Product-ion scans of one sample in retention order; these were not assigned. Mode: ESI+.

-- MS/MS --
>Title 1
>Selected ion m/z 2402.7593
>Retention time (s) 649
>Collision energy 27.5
m/z | int
2207.5046 | 8.5
1119.0397 | 7.6
833.5863 | 19.8
832.5862 | 42.6
782.5714 | 19.9
774.5210 | 9.2
773.5136 | 37.7
723.5005 | 18.4
650.5214 | 18.5
649.5198 | 100.0
599.5051 | 23.3
577.5221 | 10.4
240.5290 | 4.8
228.6057 | 4.6
218.2449 | 5.5
188.8717 | 4.4
187.0622 | 4.1
184.0741 | 54.9
172.5359 | 4.2

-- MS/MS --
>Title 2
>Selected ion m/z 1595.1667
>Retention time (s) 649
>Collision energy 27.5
m/z | int
649.5159 | 5.0
185.0781 | 5.2
184.0739 | 100.0
146.9820 | 5.0

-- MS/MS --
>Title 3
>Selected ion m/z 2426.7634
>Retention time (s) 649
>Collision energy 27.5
m/z | int
958.8498 | 7.1
958.6507 | 6.0
832.5893 | 38.6
811.6107 | 6.5
810.6087 | 7.4
792.4377 | 5.9
782.5690 | 9.9
774.5291 | 9.2
773.5053 | 28.0
650.5229 | 19.2
649.5193 | 71.4
599.5006 | 8.9
584.9067 | 6.1
506.3639 | 6.5
364.1496 | 4.9
341.3047 | 9.5
331.9990 | 5.4
223.1023 | 5.2
198.0889 | 16.4
196.9332 | 4.5
185.0773 | 4.5
184.0739 | 100.0

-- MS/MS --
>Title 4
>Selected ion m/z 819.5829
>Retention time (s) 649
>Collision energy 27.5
m/z | int
669.4401 | 9.0
647.9164 | 8.2
607.7849 | 8.4
470.5224 | 8.4
185.0769 | 11.0
184.0739 | 61.9
91.9517 | 100.0

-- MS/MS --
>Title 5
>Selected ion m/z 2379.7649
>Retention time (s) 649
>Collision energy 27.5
m/z | int
2293.4419 | 11.6
1945.9387 | 9.5
1692.1597 | 9.1
968.4310 | 8.7
930.0276 | 10.5
649.5212 | 9.0
198.0888 | 7.2
184.0740 | 100.0
182.1424 | 4.7

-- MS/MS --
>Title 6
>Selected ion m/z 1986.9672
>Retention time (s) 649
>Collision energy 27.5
m/z | int
1541.7343 | 9.3
1333.9824 | 10.6
1187.8035 | 11.2
649.5193 | 27.8
599.5117 | 8.1
380.3022 | 6.6
278.4977 | 7.0
273.9730 | 5.9
215.8091 | 5.3
184.0740 | 100.0
182.3459 | 5.1
152.8861 | 5.0
145.9407 | 4.5
143.4313 | 4.7
140.2090 | 4.9

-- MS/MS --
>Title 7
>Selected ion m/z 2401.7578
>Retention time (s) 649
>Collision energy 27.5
m/z | int
1279.9725 | 20.4
832.5891 | 23.5
773.5153 | 31.8
649.5209 | 83.1
184.0874 | 21.5
184.0744 | 100.0

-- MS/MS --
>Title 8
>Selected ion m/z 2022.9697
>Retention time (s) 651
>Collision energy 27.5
m/z | int
833.5833 | 10.7
832.5868 | 34.7
782.5710 | 9.8
774.5092 | 11.4
773.5132 | 38.5
723.5003 | 9.3
650.5238 | 25.1
649.5187 | 100.0
627.5394 | 7.4
599.5045 | 14.6
341.3069 | 5.4
198.0895 | 8.3
184.0739 | 15.6
146.9821 | 22.7

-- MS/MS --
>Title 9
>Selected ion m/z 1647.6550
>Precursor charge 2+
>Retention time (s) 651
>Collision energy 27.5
m/z | int
3133.5564 | 17.2
1249.0414 | 10.9
1242.8726 | 26.3
1242.3591 | 21.9
952.7060 | 10.5
837.6191 | 65.8
836.6170 | 100.0
835.6091 | 14.9
834.5903 | 14.2
811.6096 | 88.9
810.6012 | 99.0
651.5306 | 11.3
650.5212 | 19.8
526.3317 | 57.2
506.3635 | 18.1
446.8920 | 9.6

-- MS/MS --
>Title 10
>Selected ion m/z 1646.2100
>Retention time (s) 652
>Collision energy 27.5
m/z | int
184.0740 | 100.0

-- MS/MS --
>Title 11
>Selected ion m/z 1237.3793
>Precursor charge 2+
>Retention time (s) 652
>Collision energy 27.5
m/z | int
833.5852 | 14.0
832.5852 | 44.5
774.5161 | 13.0
773.5123 | 48.5
650.5213 | 27.7
649.5190 | 100.0
627.5357 | 8.5
341.3051 | 4.5

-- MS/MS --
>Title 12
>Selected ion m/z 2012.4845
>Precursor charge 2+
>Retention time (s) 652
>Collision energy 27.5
m/z | int
3345.3682 | 7.2
833.5878 | 52.7
832.5833 | 97.0
824.6141 | 8.3
811.6063 | 15.7
810.6017 | 46.9
783.5741 | 15.4
782.5735 | 31.7
774.5076 | 31.8
773.5135 | 63.9
760.5954 | 8.8
739.6239 | 5.3
724.5050 | 8.3
723.4984 | 13.6
651.5315 | 8.0
650.5219 | 47.4
649.5186 | 100.0
627.5394 | 7.6
625.5233 | 6.6
600.5082 | 8.9
599.5084 | 9.2
550.7566 | 5.7

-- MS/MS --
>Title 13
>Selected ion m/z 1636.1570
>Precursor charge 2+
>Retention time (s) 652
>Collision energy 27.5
m/z | int
1805.1466 | 53.8
1072.4023 | 48.7
874.8511 | 49.4
773.5121 | 57.7
650.5259 | 100.0
649.5244 | 65.5
363.7142 | 38.1
301.1869 | 35.4
283.8564 | 31.8

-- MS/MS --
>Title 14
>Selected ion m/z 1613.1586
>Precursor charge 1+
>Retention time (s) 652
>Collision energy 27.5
m/z | int
1213.9152 | 4.2
810.6089 | 4.8
185.0780 | 5.4
184.0739 | 100.0

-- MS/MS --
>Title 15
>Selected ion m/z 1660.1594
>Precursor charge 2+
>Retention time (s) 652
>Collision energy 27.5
m/z | int
949.7324 | 100.0
502.9695 | 83.8
464.9713 | 81.3
428.2981 | 86.5
401.8749 | 85.5

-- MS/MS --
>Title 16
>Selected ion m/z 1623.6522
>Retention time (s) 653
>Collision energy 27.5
m/z | int
186.0782 | 5.5
185.0774 | 16.0
184.0739 | 100.0

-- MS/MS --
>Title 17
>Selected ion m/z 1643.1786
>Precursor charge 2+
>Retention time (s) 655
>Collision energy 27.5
m/z | int
833.5884 | 39.2
832.5853 | 61.6
774.5143 | 30.3
773.5115 | 56.5
650.5217 | 51.1
649.5189 | 100.0
627.5357 | 7.6
341.3064 | 4.3

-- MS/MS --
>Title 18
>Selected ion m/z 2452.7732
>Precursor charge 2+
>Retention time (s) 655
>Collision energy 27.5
m/z | int
1643.1774 | 4.4
1642.1777 | 8.0
833.5886 | 25.2
832.5854 | 100.0
824.6200 | 4.2
774.5156 | 15.7
773.5113 | 64.9
650.5222 | 19.2
649.5187 | 92.9
627.5353 | 6.0

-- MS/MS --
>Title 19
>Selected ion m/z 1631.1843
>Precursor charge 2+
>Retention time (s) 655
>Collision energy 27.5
m/z | int
1621.2103 | 4.6
1227.3960 | 4.4
1226.8878 | 4.3
834.5982 | 6.5
833.5887 | 38.1
832.5859 | 80.8
811.6055 | 20.3
810.6030 | 36.7
775.5270 | 4.6
774.5142 | 27.9
773.5111 | 62.0
651.5284 | 6.1
650.5222 | 42.8
649.5192 | 100.0
627.5358 | 10.8
526.3325 | 16.8
506.3600 | 9.1
489.2410 | 5.1
341.3084 | 4.6

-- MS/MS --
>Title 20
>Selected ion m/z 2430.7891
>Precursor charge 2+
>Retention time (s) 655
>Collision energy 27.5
m/z | int
1621.1942 | 9.2
1620.2006 | 20.0
834.5925 | 9.7
833.5889 | 33.2
832.5862 | 42.7
824.6189 | 7.1
811.6094 | 23.6
810.6027 | 100.0
809.5849 | 5.1
808.5823 | 10.4
775.5143 | 6.1
774.5148 | 17.9
773.5128 | 25.7
651.5303 | 6.4
650.5244 | 20.5
649.5178 | 40.7
625.5251 | 4.3

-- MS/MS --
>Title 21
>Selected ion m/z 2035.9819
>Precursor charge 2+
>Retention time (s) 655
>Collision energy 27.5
m/z | int
1643.1741 | 4.1
1642.1776 | 6.2
1620.1864 | 4.6
834.5859 | 7.0
833.5884 | 36.5
832.5853 | 100.0
824.6180 | 5.4
811.6036 | 9.3
810.6027 | 28.7
808.5895 | 5.5
774.5146 | 24.9
773.5118 | 61.5
651.5255 | 5.5
650.5228 | 32.9
649.5190 | 99.9
627.5381 | 7.2
625.5219 | 5.0

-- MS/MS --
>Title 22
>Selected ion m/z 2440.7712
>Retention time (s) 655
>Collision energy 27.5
m/z | int
833.5969 | 9.3
832.5858 | 46.8
808.5887 | 7.8
774.5123 | 11.4
773.5131 | 43.9
749.5107 | 6.9
650.5208 | 27.4
649.5183 | 100.0
627.5381 | 9.1
625.5216 | 9.6
341.3065 | 5.6
198.0893 | 10.9
184.0738 | 62.0

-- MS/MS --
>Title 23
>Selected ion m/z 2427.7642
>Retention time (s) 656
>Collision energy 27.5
m/z | int
833.5927 | 15.9
832.5855 | 44.8
782.5730 | 8.1
774.5168 | 9.6
773.5113 | 43.5
723.4980 | 7.6
650.5236 | 25.4
649.5192 | 100.0
627.5370 | 10.6
599.5034 | 9.2
577.5212 | 5.0
341.3058 | 4.3
198.0892 | 11.1
184.0738 | 28.2

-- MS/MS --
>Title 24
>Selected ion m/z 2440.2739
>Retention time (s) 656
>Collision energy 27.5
m/z | int
2213.6157 | 6.1
1865.5293 | 5.8
1658.7366 | 6.3
1472.9865 | 5.3
833.5895 | 13.4
832.5850 | 56.8
832.4417 | 7.7
810.6088 | 8.5
808.5955 | 6.8
774.5191 | 13.1
773.5123 | 47.8
749.5163 | 5.8
651.5348 | 5.2
650.5226 | 23.0
649.6196 | 5.1
649.5175 | 97.5
627.5330 | 10.0
625.5188 | 11.9
527.2930 | 4.9
198.0891 | 12.7
185.0772 | 5.8
184.0738 | 100.0

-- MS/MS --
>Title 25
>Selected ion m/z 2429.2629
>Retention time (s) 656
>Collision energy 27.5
m/z | int
833.5900 | 22.6
832.5847 | 42.7
783.5754 | 4.3
782.5673 | 9.2
775.5222 | 4.9
774.5149 | 17.9
773.5109 | 44.8
723.4985 | 7.6
651.5284 | 5.9
650.5211 | 47.2
649.5184 | 100.0
627.5397 | 8.2
625.5239 | 4.1
600.5090 | 5.2
599.5012 | 10.2
489.2407 | 4.6
198.0897 | 13.3
184.0738 | 29.6

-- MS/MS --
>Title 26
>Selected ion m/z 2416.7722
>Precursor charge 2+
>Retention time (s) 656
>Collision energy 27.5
m/z | int
2620.5505 | 9.1
1642.1786 | 14.1
1503.8156 | 8.8
1204.0684 | 9.5
834.5965 | 9.6
833.5754 | 31.0
832.5854 | 100.0
824.6223 | 9.1
810.6042 | 11.7
808.5843 | 11.8
782.5662 | 16.2
774.5216 | 28.7
773.5093 | 49.8
723.4982 | 13.6
651.5288 | 11.5
650.5201 | 28.0
649.5203 | 90.1
519.7820 | 6.5
341.5671 | 6.3
337.2962 | 5.8

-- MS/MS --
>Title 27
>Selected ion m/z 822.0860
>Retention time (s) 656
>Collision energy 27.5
m/z | int
185.0772 | 10.9
184.0740 | 100.0
91.9551 | 6.1
91.9486 | 10.5

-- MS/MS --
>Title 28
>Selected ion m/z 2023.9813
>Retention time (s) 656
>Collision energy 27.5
m/z | int
834.5980 | 5.7
833.5903 | 17.1
832.5842 | 35.7
782.5716 | 8.2
775.5255 | 6.1
774.5140 | 18.2
773.5129 | 44.8
723.4966 | 7.8
651.5245 | 12.0
650.5206 | 53.4
649.5192 | 100.0
627.5306 | 10.2
599.5068 | 11.8
577.5225 | 5.6
341.3062 | 4.0
198.0891 | 9.4
184.0739 | 28.5
146.9822 | 29.7

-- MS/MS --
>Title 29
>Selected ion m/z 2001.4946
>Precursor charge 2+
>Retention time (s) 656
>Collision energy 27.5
m/z | int
1153.1144 | 13.4
1102.6825 | 14.4
833.5873 | 14.7
832.5860 | 27.5
811.6077 | 53.4
810.6053 | 100.0
773.5054 | 19.6
760.5834 | 31.4
649.5203 | 18.2

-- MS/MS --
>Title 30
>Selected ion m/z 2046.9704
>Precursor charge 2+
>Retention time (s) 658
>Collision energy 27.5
m/z | int
1642.1835 | 5.0
833.5887 | 24.2
832.5853 | 82.0
774.5156 | 17.0
773.5117 | 59.8
650.5219 | 24.1
649.5188 | 100.0
627.5377 | 7.0

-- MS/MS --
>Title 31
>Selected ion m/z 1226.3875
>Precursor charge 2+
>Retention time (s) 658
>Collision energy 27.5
m/z | int
2215.4731 | 4.1
834.5837 | 5.1
833.5850 | 15.1
832.5864 | 26.9
810.6107 | 12.2
808.6012 | 4.0
774.5126 | 11.9
773.5146 | 21.9
651.5289 | 6.5
650.5217 | 26.2
649.6233 | 4.1
649.5181 | 58.3
627.5359 | 5.2
625.5179 | 4.6
507.6090 | 5.6
184.0739 | 100.0

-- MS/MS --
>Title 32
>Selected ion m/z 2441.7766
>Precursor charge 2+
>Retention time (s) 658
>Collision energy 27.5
m/z | int
1643.1813 | 5.3
1642.1957 | 10.7
834.5958 | 6.7
833.5870 | 40.4
832.5850 | 100.0
824.6240 | 4.7
810.6064 | 11.6
809.5961 | 5.7
808.5896 | 11.3
775.5259 | 6.2
774.5149 | 25.5
773.5128 | 60.5
749.5196 | 6.2
650.5198 | 29.0
649.5186 | 78.3
627.5388 | 6.8
625.5176 | 5.5

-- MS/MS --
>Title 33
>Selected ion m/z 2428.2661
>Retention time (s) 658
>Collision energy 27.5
m/z | int
833.5895 | 17.6
832.5867 | 48.8
782.5729 | 6.4
774.5148 | 15.0
773.5101 | 35.0
723.4948 | 5.9
650.5232 | 30.3
649.5182 | 100.0
627.5363 | 7.8
599.5068 | 9.0
507.5711 | 4.0
198.0896 | 11.4
184.0740 | 13.8

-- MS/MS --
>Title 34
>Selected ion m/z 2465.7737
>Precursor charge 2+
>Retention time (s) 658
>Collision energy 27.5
m/z | int
4031.2759 | 6.4
2764.9641 | 6.0
1643.1554 | 9.4
1642.2126 | 7.0
1469.2874 | 4.7
1416.2266 | 5.0
858.6028 | 9.4
834.5932 | 7.4
833.5883 | 32.8
832.5854 | 100.0
824.6100 | 5.6
799.5289 | 6.9
774.5127 | 23.6
773.5101 | 59.6
675.5357 | 10.6
651.5308 | 4.8
650.5209 | 26.1
649.5186 | 90.3
627.5437 | 5.8

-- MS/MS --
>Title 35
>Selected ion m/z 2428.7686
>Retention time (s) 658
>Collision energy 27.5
m/z | int
834.6040 | 4.1
833.5931 | 16.7
832.5860 | 45.5
782.5679 | 5.9
775.5220 | 5.3
774.5119 | 21.6
773.5115 | 46.3
723.4987 | 7.7
651.5286 | 6.2
650.5207 | 43.4
649.5192 | 100.0
627.5351 | 6.4
599.5062 | 8.0
198.0900 | 13.7
184.0740 | 16.3

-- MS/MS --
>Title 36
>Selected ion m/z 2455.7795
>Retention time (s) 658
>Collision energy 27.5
m/z | int
834.5909 | 15.9
833.5889 | 36.2
832.5848 | 42.2
776.5253 | 4.4
775.5216 | 16.0
774.5140 | 30.8
773.5110 | 40.4
652.5319 | 6.1
651.5239 | 26.5
650.5223 | 83.6
649.5189 | 100.0
628.5381 | 5.6
627.5394 | 7.0
341.3060 | 6.5
198.0895 | 13.7
184.0739 | 33.3

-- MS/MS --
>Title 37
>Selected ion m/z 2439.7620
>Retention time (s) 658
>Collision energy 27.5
m/z | int
1596.1653 | 15.0
833.5888 | 14.6
832.5856 | 63.9
774.5243 | 22.8
773.5103 | 54.7
650.5246 | 30.4
649.5184 | 99.8
548.3558 | 13.8
329.3879 | 9.2
252.1072 | 9.1
247.8685 | 8.4
210.7250 | 7.9
198.0892 | 14.3
196.7681 | 8.4
184.0739 | 100.0

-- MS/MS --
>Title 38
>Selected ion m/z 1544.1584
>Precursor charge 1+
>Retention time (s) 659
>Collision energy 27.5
m/z | int
581.4891 | 5.5
559.7290 | 5.2
350.7025 | 4.7
184.0739 | 100.0

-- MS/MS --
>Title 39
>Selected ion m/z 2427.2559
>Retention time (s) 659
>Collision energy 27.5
m/z | int
2004.8866 | 10.7
1378.5836 | 9.6
1192.0754 | 10.4
833.5928 | 11.9
832.5844 | 47.2
773.5121 | 37.9
650.5212 | 20.4
649.5181 | 100.0
198.0888 | 11.5
184.0736 | 37.7

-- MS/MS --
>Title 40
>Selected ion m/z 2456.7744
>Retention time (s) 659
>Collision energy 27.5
m/z | int
1609.9069 | 8.1
1109.4055 | 7.7
835.5905 | 9.2
834.5943 | 25.5
833.5951 | 25.4
832.5890 | 37.7
807.8007 | 6.3
775.5212 | 16.1
774.5202 | 29.7
773.5106 | 36.0
659.3298 | 6.4
652.5308 | 10.1
651.5251 | 30.8
650.5228 | 73.3
649.5182 | 100.0
497.6482 | 7.0
415.0302 | 5.7
341.3083 | 10.8
198.0892 | 13.1
185.0773 | 6.4
184.0740 | 88.9

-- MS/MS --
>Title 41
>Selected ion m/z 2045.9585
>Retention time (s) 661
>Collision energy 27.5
m/z | int
1213.9182 | 12.1
1016.5146 | 15.8
832.5915 | 39.6
809.5875 | 12.5
808.5870 | 38.2
779.2902 | 12.7
774.5144 | 28.1
773.5165 | 30.0
749.5181 | 18.5
650.5218 | 29.7
649.5169 | 100.0
626.5238 | 15.0
625.5213 | 43.9
581.4321 | 12.2
555.0487 | 11.6
398.7218 | 10.9
317.9293 | 9.3
254.1594 | 8.2
248.0603 | 10.2
198.0893 | 16.4
184.0756 | 24.6
146.9823 | 48.1

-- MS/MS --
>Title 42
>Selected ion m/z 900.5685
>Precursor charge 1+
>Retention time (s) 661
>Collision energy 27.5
m/z | int
832.5868 | 19.7
773.5115 | 30.8
649.5181 | 100.0
627.5368 | 7.7
341.3059 | 5.3
146.9823 | 45.1
91.9524 | 14.0
86.0967 | 25.1

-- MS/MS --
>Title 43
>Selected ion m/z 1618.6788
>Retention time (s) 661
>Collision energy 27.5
m/z | int
832.5851 | 29.7
808.5848 | 31.1
774.5068 | 5.3
773.5117 | 36.0
749.5118 | 32.7
650.5212 | 11.6
649.5186 | 100.0
627.5363 | 8.2
626.5203 | 6.6
625.5186 | 66.3
603.5364 | 17.4
341.3051 | 6.3
198.0894 | 8.8
184.0741 | 8.1
146.9823 | 52.4

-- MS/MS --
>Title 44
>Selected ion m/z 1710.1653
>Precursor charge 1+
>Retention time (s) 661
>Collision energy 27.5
m/z | int
832.5873 | 36.6
773.5151 | 30.7
768.3499 | 9.8
649.5189 | 100.0
627.5403 | 10.2
354.7437 | 9.3
322.1044 | 8.4
306.9899 | 9.8
302.7347 | 8.2
256.0583 | 7.4
248.3956 | 9.1
228.8266 | 8.3
205.4235 | 6.7
183.6323 | 6.6
147.8012 | 5.6
146.9820 | 22.2
126.9328 | 5.8
125.9389 | 5.1

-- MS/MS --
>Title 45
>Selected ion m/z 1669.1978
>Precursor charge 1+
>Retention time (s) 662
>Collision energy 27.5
m/z | int
1019.0225 | 17.4
832.5875 | 23.0
808.5864 | 22.8
773.5109 | 31.9
761.7462 | 17.7
676.5343 | 24.1
675.5346 | 45.4
650.5210 | 47.8
649.5198 | 100.0
307.8210 | 17.0
284.0335 | 14.2
264.9986 | 11.7
259.1635 | 12.2
184.0737 | 23.0
176.3279 | 12.6
167.4662 | 13.3
162.2923 | 12.3
146.9818 | 50.5
145.8040 | 11.1
141.7362 | 10.9
135.9520 | 10.9

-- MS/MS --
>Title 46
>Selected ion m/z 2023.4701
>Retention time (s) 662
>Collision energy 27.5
m/z | int
833.5881 | 8.2
832.5854 | 37.1
809.5974 | 7.9
808.5844 | 26.4
774.5141 | 9.7
773.5114 | 44.6
750.5222 | 6.1
749.5138 | 28.3
650.5217 | 23.3
649.5181 | 100.0
627.5388 | 8.4
626.5250 | 9.7
625.5192 | 40.6
603.5361 | 14.7
507.3919 | 4.5
489.2411 | 4.8
341.3066 | 6.2
198.0898 | 11.9
184.0737 | 8.8
146.9822 | 37.1

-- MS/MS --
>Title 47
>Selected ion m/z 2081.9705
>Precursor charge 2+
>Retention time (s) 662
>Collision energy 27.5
m/z | int
3526.7852 | 27.0
2881.7026 | 22.5
2459.2964 | 21.9
833.5883 | 40.7
832.5876 | 89.8
809.5769 | 25.4
808.5879 | 39.6
774.5118 | 20.1
773.5109 | 67.9
749.5146 | 31.7
650.5222 | 16.1
649.5192 | 100.0
626.5184 | 18.2
625.5245 | 38.6
435.3481 | 16.4
362.8789 | 12.8

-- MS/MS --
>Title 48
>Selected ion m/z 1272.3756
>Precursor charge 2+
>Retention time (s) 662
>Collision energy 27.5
m/z | int
2272.6013 | 41.8
1313.9387 | 28.3
1120.3660 | 27.4
833.6013 | 49.4
832.5813 | 54.1
773.5076 | 53.9
650.5250 | 58.0
649.5170 | 100.0
556.4849 | 25.5
381.8503 | 22.5
368.2757 | 29.5
357.1330 | 27.4
348.5343 | 22.6
274.0863 | 22.9

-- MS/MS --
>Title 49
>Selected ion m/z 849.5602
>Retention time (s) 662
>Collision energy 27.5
m/z | int
185.0782 | 9.9
184.0740 | 100.0
162.9560 | 4.2
91.9510 | 12.2
86.0968 | 6.1

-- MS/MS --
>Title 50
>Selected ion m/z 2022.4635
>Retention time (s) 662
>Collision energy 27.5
m/z | int
1061.5339 | 12.8
832.5858 | 18.5
810.5822 | 14.7
809.5891 | 28.7
808.5820 | 73.7
773.5045 | 24.2
750.5173 | 37.2
749.5114 | 64.0
649.5161 | 59.4
626.5217 | 30.7
625.5191 | 100.0
603.5385 | 28.5
507.6224 | 11.0
507.3605 | 24.3
500.7408 | 10.5
372.9198 | 10.5
281.8531 | 8.7
253.1103 | 8.6
226.9500 | 9.0
198.0893 | 19.3
184.0736 | 34.0
146.9820 | 48.5

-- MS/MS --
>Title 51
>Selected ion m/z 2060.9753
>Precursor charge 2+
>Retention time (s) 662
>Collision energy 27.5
m/z | int
3101.4927 | 44.8
2286.3179 | 41.9
2087.0540 | 39.4
842.2894 | 41.0
834.6040 | 46.2
833.5908 | 50.0
832.5890 | 100.0
809.5860 | 66.5
808.5880 | 93.5
773.5181 | 51.9
750.5220 | 32.5
749.5141 | 43.9
670.0751 | 32.4
650.5280 | 79.8
649.5193 | 92.0
625.5150 | 80.1

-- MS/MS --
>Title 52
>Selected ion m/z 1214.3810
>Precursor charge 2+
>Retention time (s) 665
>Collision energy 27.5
m/z | int
2404.9255 | 14.2
833.6011 | 17.0
832.5929 | 23.6
810.5958 | 13.6
809.5880 | 51.5
808.5909 | 68.3
774.5182 | 20.7
773.5163 | 40.1
757.7726 | 12.0
750.5109 | 45.8
749.5081 | 63.2
651.5364 | 18.7
650.5273 | 32.8
649.5137 | 57.6
627.5316 | 13.0
626.5204 | 49.5
625.5195 | 100.0
604.5375 | 18.7
603.5409 | 29.0
333.6479 | 9.0
211.0377 | 9.1
198.0903 | 8.8

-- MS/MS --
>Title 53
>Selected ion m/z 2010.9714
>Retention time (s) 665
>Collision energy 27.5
m/z | int
821.3450 | 35.4
808.5917 | 37.7
749.5117 | 67.3
649.5217 | 56.3
625.5215 | 100.0
578.7650 | 33.5
434.8217 | 33.2
416.4988 | 31.8
363.5866 | 42.2
310.4128 | 32.2
278.2554 | 28.3
184.0744 | 81.0
156.0028 | 20.8
146.9825 | 43.7

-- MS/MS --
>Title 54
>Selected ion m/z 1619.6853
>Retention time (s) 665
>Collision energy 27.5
m/z | int
1177.0603 | 5.0
833.5950 | 11.4
832.5858 | 11.7
809.5938 | 13.9
808.5951 | 15.4
785.3825 | 5.1
774.5170 | 12.1
773.5181 | 17.6
750.5210 | 15.1
749.5112 | 17.8
668.9043 | 4.9
651.5323 | 4.2
650.5218 | 34.4
649.5168 | 44.0
627.5369 | 6.5
626.5234 | 26.3
625.5182 | 39.1
604.5390 | 5.6
603.5394 | 9.4
198.0891 | 9.2
184.0740 | 100.0
146.9823 | 44.8

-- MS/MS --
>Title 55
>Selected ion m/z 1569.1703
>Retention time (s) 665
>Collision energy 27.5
m/z | int
409.9870 | 4.7
349.7108 | 4.9
184.0739 | 100.0
146.9821 | 9.4

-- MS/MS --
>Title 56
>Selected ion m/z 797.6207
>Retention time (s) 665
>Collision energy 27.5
m/z | int
185.0776 | 14.1
184.0739 | 100.0
91.9556 | 4.5
91.9491 | 10.6

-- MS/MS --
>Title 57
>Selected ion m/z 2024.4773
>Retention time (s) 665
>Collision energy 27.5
m/z | int
1413.4498 | 52.9
1077.7618 | 49.7
808.5820 | 55.1
751.2593 | 41.2
750.5125 | 57.0
749.5098 | 60.7
625.5221 | 100.0
466.9207 | 52.9
362.5323 | 34.7
301.9464 | 36.9
287.8571 | 43.9
247.0744 | 29.4
233.9321 | 33.3
225.9056 | 32.0
220.4624 | 31.6
184.0741 | 46.8
180.7308 | 26.4
180.3814 | 27.4
152.0817 | 26.6
146.9824 | 48.1
145.0069 | 23.3

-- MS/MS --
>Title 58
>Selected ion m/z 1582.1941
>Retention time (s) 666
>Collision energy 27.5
m/z | int
1579.0426 | 5.7
749.5109 | 5.7
625.5179 | 6.5
184.0741 | 100.0
146.9820 | 8.6

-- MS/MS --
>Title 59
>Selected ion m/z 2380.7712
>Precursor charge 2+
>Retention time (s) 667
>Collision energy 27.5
m/z | int
1595.1818 | 5.5
1594.1853 | 9.8
809.5887 | 22.4
808.5852 | 100.0
800.6205 | 4.7
750.5142 | 11.7
749.5119 | 54.7
626.5214 | 11.5
625.5188 | 60.3
603.5367 | 12.2

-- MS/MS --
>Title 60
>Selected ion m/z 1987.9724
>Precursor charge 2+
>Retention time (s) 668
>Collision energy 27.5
m/z | int
1595.1862 | 4.6
1594.1770 | 6.1
809.5883 | 30.2
808.5851 | 100.0
800.6177 | 4.1
750.5144 | 16.3
749.5120 | 62.3
626.5220 | 18.7
625.5185 | 69.8
604.5391 | 5.1
603.5367 | 14.9

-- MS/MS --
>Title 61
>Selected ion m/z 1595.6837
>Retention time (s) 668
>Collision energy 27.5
m/z | int
810.5991 | 4.3
809.5878 | 25.0
808.5858 | 28.7
750.5154 | 25.9
749.5120 | 31.2
627.5258 | 4.5
626.5219 | 49.9
625.5184 | 68.7
604.5394 | 15.2
603.5358 | 16.8
465.2398 | 4.7
198.0897 | 8.0
184.0739 | 100.0
146.9822 | 55.4

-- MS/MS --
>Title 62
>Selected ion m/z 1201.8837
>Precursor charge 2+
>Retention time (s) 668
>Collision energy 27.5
m/z | int
809.5866 | 26.7
808.5840 | 72.5
750.5152 | 23.3
749.5120 | 64.0
626.5232 | 32.6
625.5182 | 100.0
604.5380 | 8.9
603.5358 | 27.9
465.2431 | 5.1

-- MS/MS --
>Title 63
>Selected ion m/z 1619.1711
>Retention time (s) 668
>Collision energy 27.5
m/z | int
1150.2554 | 26.7
838.3966 | 26.0
782.0446 | 25.9
774.5167 | 35.7
749.5132 | 47.3
650.5266 | 48.3
649.5191 | 65.8
626.5259 | 26.8
625.5199 | 60.8
520.7817 | 22.0
507.4310 | 31.6
507.3628 | 28.2
447.7532 | 22.1
400.2658 | 24.2
189.5754 | 19.2
184.0738 | 68.8
180.1626 | 13.3
173.1848 | 15.0
146.9819 | 100.0
112.6853 | 11.3

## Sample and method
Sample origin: Mus musculus
Instrument: Thermo Q Exactive Orbitrap
Medium: control diet
Treatment: dimethyl fumarate
Material: blood plasma
Sample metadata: chromatography: Reversed phase; Thermo Acclaim C30 (150 x 2.1mm,3um); diet: ctrl; sample source: Plasma
Dataset: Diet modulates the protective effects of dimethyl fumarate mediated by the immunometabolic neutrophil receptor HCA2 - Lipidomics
